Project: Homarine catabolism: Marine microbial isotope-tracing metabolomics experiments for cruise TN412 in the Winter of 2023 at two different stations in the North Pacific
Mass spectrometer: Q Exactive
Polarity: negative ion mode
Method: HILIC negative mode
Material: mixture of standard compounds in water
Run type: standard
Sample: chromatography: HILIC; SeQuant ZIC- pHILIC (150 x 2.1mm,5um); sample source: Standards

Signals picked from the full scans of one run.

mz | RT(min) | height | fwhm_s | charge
93.000 | 21.19 | 3.6e4 | 18 | -
80.916 | 21.19 | 3.2e4 | 8 | -
274.945 | 21.19 | 2.7e4 | 6 | -
151.039 | 21.21 | 5.2e4 | 19 | -
93.008 | 21.21 | 5.1e4 | 26 | -
94.029 | 21.21 | 3.4e4 | 13 | -
87.019 | 21.21 | 2.6e4 | 7 | -
258.944 | 21.22 | 4.1e4 | 22 | -
250.963 | 21.22 | 3.8e4 | 9 | -
174.969 | 21.22 | 2.7e4 | 6 | -
228.070 | 21.22 | 2.6e4 | 13 | -
105.045 | 21.24 | 9.1e4 | 19 | -
107.043 | 21.24 | 5.5e4 | 21 | -
119.024 | 21.24 | 3.4e4 | 8 | -
243.433 | 21.24 | 3.2e4 | 18 | -
186.078 | 21.24 | 2.9e4 | 7 | -
150.959 | 21.24 | 2.8e4 | 9 | -
121.051 | 21.25 | 9.3e4 | 18 | -
117.928 | 21.25 | 7.9e4 | 69 | -
133.051 | 21.25 | 6.2e4 | 10 | -
138.066 | 21.25 | 4.4e4 | 11 | -
111.055 | 21.25 | 4.3e4 | 11 | -
177.077 | 21.25 | 4.0e4 | 7 | -
84.019 | 21.25 | 2.8e4 | 7 | -
256.922 | 21.27 | 5.2e4 | 17 | -
112.984 | 21.27 | 3.9e4 | 21 | -
237.124 | 21.27 | 2.8e4 | 10 | -
124.119 | 21.27 | 2.7e4 | 16 | -
240.935 | 21.28 | 2.5e4 | 7 | -
122.035 | 21.30 | 9.4e4 | 19 | -
120.056 | 21.30 | 9.3e4 | 17 | -
61.027 | 21.30 | 7.0e4 | 18 | -
149.046 | 21.30 | 4.5e4 | 13 | -
189.078 | 21.30 | 4.2e4 | 12 | -
212.876 | 21.31 | 3.5e4 | 15 | -
211.278 | 21.31 | 3.3e4 | 12 | -
107.049 | 21.31 | 2.7e4 | 6 | -
254.924 | 21.33 | 3.3e4 | 7 | -
256.424 | 21.35 | 3.9e4 | 35 | -
208.449 | 21.35 | 3.0e4 | 5 | -
241.923 | 21.36 | 4.4e4 | 7 | -
251.921 | 21.36 | 2.2e4 | 9 | -
221.439 | 21.38 | 3.7e4 | 4 | -
221.943 | 21.38 | 3.0e4 | 6 | -
242.933 | 21.41 | 5.9e4 | 14 | -
129.055 | 21.41 | 5.8e4 | 36 | -
264.412 | 21.41 | 4.2e4 | 9 | -
199.170 | 21.41 | 3.4e4 | 11 | -
254.923 | 21.42 | 5.1e4 | 16 | -
312.897 | 21.42 | 5.1e4 | 23 | -
207.953 | 21.42 | 4.5e4 | 18 | -
228.933 | 21.42 | 3.6e4 | 7 | -
143.070 | 21.42 | 3.6e4 | 7 | -
230.955 | 21.45 | 4.2e4 | 10 | -
61.002 | 21.47 | 1.2e5 | 5 | -
220.938 | 21.47 | 5.0e4 | 32 | -
257.948 | 21.47 | 4.3e4 | 10 | -
283.629 | 21.47 | 4.1e4 | 53 | -
288.958 | 21.47 | 3.3e4 | 20 | -
313.397 | 21.47 | 3.1e4 | 13 | -
110.035 | 21.47 | 2.8e4 | 7 | -
180.958 | 21.48 | 4.0e4 | 25 | -
300.924 | 21.48 | 3.9e4 | 22 | -
233.934 | 21.48 | 3.6e4 | 4 | -
192.963 | 21.50 | 3.7e4 | 16 | -
188.459 | 21.50 | 3.0e4 | 7 | -
244.925 | 21.50 | 2.8e4 | 7 | -
230.967 | 21.52 | 3.6e4 | 21 | -
194.970 | 21.52 | 2.9e4 | 26 | -
148.051 | 21.53 | 5.8e4 | 6 | -
95.024 | 21.53 | 3.5e4 | 16 | -
166.952 | 21.53 | 3.3e4 | 12 | -
163.062 | 21.53 | 2.8e4 | 11 | -
228.927 | 21.53 | 2.5e4 | 7 | -
174.974 | 21.55 | 5.2e4 | 16 | -
141.000 | 21.56 | 1.0e5 | 7 | -
220.944 | 21.56 | 9.1e4 | 34 | -
61.036 | 21.56 | 6.9e4 | 40 | -
221.943 | 21.58 | 5.7e4 | 39 | -
242.933 | 21.58 | 4.9e4 | 10 | -
146.024 | 21.59 | 3.2e4 | 20 | -
249.970 | 21.61 | 3.5e4 | 25 | -
272.924 | 21.62 | 3.6e4 | 32 | -
250.963 | 21.62 | 3.6e4 | 12 | -
134.960 | 21.62 | 3.3e4 | 9 | -
226.958 | 21.62 | 3.0e4 | 21 | -
124.166 | 21.62 | 2.5e4 | 10 | -
192.963 | 21.64 | 2.4e4 | 6 | -
208.449 | 21.67 | 4.4e4 | 5 | -
212.876 | 21.67 | 4.2e4 | 11 | -
95.979 | 21.67 | 3.9e4 | 35 | -
257.948 | 21.69 | 4.3e4 | 7 | -
250.922 | 21.69 | 2.6e4 | 11 | -
166.952 | 21.70 | 3.5e4 | 5 | -
337.906 | 21.70 | 3.0e4 | 11 | -
230.955 | 21.72 | 3.1e4 | 11 | -
114.933 | 21.73 | 3.8e4 | 35 | -
211.278 | 21.73 | 3.3e4 | 10 | -
158.963 | 21.75 | 5.1e4 | 50 | -
135.982 | 21.75 | 3.6e4 | 13 | -
139.937 | 21.76 | 5.4e4 | 47 | -
173.977 | 21.76 | 4.9e4 | 56 | -
125.035 | 21.76 | 3.5e4 | 7 | -
300.924 | 21.76 | 3.4e4 | 20 | -
211.912 | 21.76 | 2.8e4 | 6 | -
121.040 | 21.76 | 2.6e4 | 9 | -
103.039 | 21.78 | 3.3e4 | 15 | -
194.969 | 21.80 | 3.3e4 | 7 | -
102.988 | 21.80 | 2.4e4 | 9 | -
114.019 | 21.81 | 3.4e4 | 7 | -
257.922 | 21.81 | 3.1e4 | 16 | -
149.962 | 21.81 | 2.5e4 | 11 | -
296.898 | 21.81 | 2.5e4 | 6 | -
68.013 | 21.83 | 1.4e5 | 9 | -
110.035 | 21.83 | 6.6e4 | 7 | -
312.897 | 21.83 | 5.3e4 | 20 | -
107.024 | 21.83 | 5.1e4 | 9 | -
130.040 | 21.83 | 4.9e4 | 18 | -
90.009 | 21.83 | 4.5e4 | 7 | -
175.062 | 21.83 | 3.4e4 | 7 | -
157.051 | 21.83 | 3.0e4 | 7 | -
221.445 | 21.84 | 5.8e4 | 34 | -
222.444 | 21.84 | 4.2e4 | 15 | -
214.080 | 21.86 | 1.6e5 | 30 | -
311.897 | 21.86 | 9.0e4 | 9 | -
288.958 | 21.86 | 2.9e4 | 15 | -
255.923 | 21.87 | 6.5e4 | 9 | -
187.958 | 21.87 | 5.0e4 | 34 | -
212.017 | 21.87 | 4.3e4 | 52 | -
107.043 | 21.87 | 3.6e4 | 14 | -
238.949 | 21.87 | 3.5e4 | 11 | -
257.948 | 21.87 | 3.4e4 | 9 | -
111.019 | 21.87 | 3.2e4 | 17 | -
117.091 | 21.89 | 4.7e4 | 80 | -
156.942 | 21.89 | 3.4e4 | 33 | -
310.898 | 21.90 | 6.9e4 | 23 | -
253.925 | 21.90 | 5.3e4 | 78 | -
95.979 | 21.90 | 2.7e4 | 7 | -
243.933 | 21.90 | 2.4e4 | 7 | -
184.937 | 21.92 | 1.1e5 | 103 | -
123.055 | 21.93 | 4.9e4 | 5 | -
212.132 | 21.93 | 4.8e4 | 152 | -
212.876 | 21.93 | 4.7e4 | 33 | -
122.035 | 21.95 | 6.7e4 | 6 | -
241.923 | 21.95 | 3.1e4 | 11 | -
95.024 | 21.98 | 5.9e4 | 15 | -
242.933 | 21.98 | 4.2e4 | 37 | -
121.040 | 21.98 | 3.1e4 | 5 | -
288.958 | 21.98 | 3.0e4 | 21 | -
283.629 | 22.00 | 4.0e4 | 11 | -
61.027 | 22.01 | 7.0e4 | 32 | -
207.953 | 22.01 | 4.5e4 | 24 | -
256.922 | 22.03 | 5.5e4 | 20 | -
186.933 | 22.03 | 4.8e4 | 73 | -
174.974 | 22.03 | 4.7e4 | 40 | -
143.070 | 22.03 | 4.1e4 | 7 | -
194.905 | 22.03 | 3.6e4 | 21 | -
99.044 | 22.03 | 2.9e4 | 7 | -
71.013 | 22.04 | 5.1e4 | 98 | -
112.984 | 22.04 | 3.1e4 | 29 | -
264.911 | 22.04 | 2.6e4 | 9 | -
258.944 | 22.06 | 3.3e4 | 13 | -
134.960 | 22.06 | 2.4e4 | 17 | -
149.962 | 22.07 | 3.3e4 | 8 | -
264.413 | 22.07 | 3.3e4 | 14 | -
96.008 | 22.07 | 3.1e4 | 11 | -
296.909 | 22.09 | 3.2e4 | 8 | -
250.922 | 22.09 | 2.7e4 | 7 | -
100.039 | 22.09 | 1.9e4 | 7 | -
130.040 | 22.10 | 4.2e4 | 4 | -
61.017 | 22.12 | 1.1e5 | 9 | -
244.925 | 22.12 | 3.5e4 | 6 | -
102.055 | 22.12 | 3.4e4 | 25 | -
122.035 | 22.14 | 5.4e4 | 3 | -
133.051 | 22.14 | 3.5e4 | 7 | -
274.945 | 22.14 | 3.0e4 | 18 | -
80.916 | 22.14 | 2.6e4 | 14 | -
261.913 | 22.15 | 3.5e4 | 7 | -
65.997 | 22.17 | 4.1e4 | 12 | -
87.019 | 22.17 | 3.1e4 | 11 | -
300.924 | 22.17 | 3.1e4 | 8 | -
238.949 | 22.17 | 2.6e4 | 7 | -
110.043 | 22.17 | 2.3e4 | 9 | -
192.963 | 22.20 | 3.9e4 | 32 | -
257.948 | 22.20 | 3.6e4 | 7 | -
212.018 | 22.21 | 4.6e4 | 11 | -
174.940 | 22.23 | 3.9e4 | 13 | -
142.962 | 22.23 | 3.0e4 | 6 | -
255.923 | 22.24 | 7.5e4 | 8 | -
221.439 | 22.24 | 4.9e4 | 9 | -
312.397 | 22.24 | 4.1e4 | 11 | -
256.236 | 22.24 | 2.4e4 | 8 | -
80.916 | 22.26 | 3.0e4 | 8 | -
256.423 | 22.28 | 4.3e4 | 10 | -
199.170 | 22.28 | 4.0e4 | 46 | -
124.168 | 22.29 | 3.0e4 | 11 | -
93.008 | 22.32 | 5.3e4 | 8 | -
272.924 | 22.34 | 3.8e4 | 24 | -
230.955 | 22.35 | 4.9e4 | 13 | -
111.019 | 22.35 | 3.8e4 | 5 | -
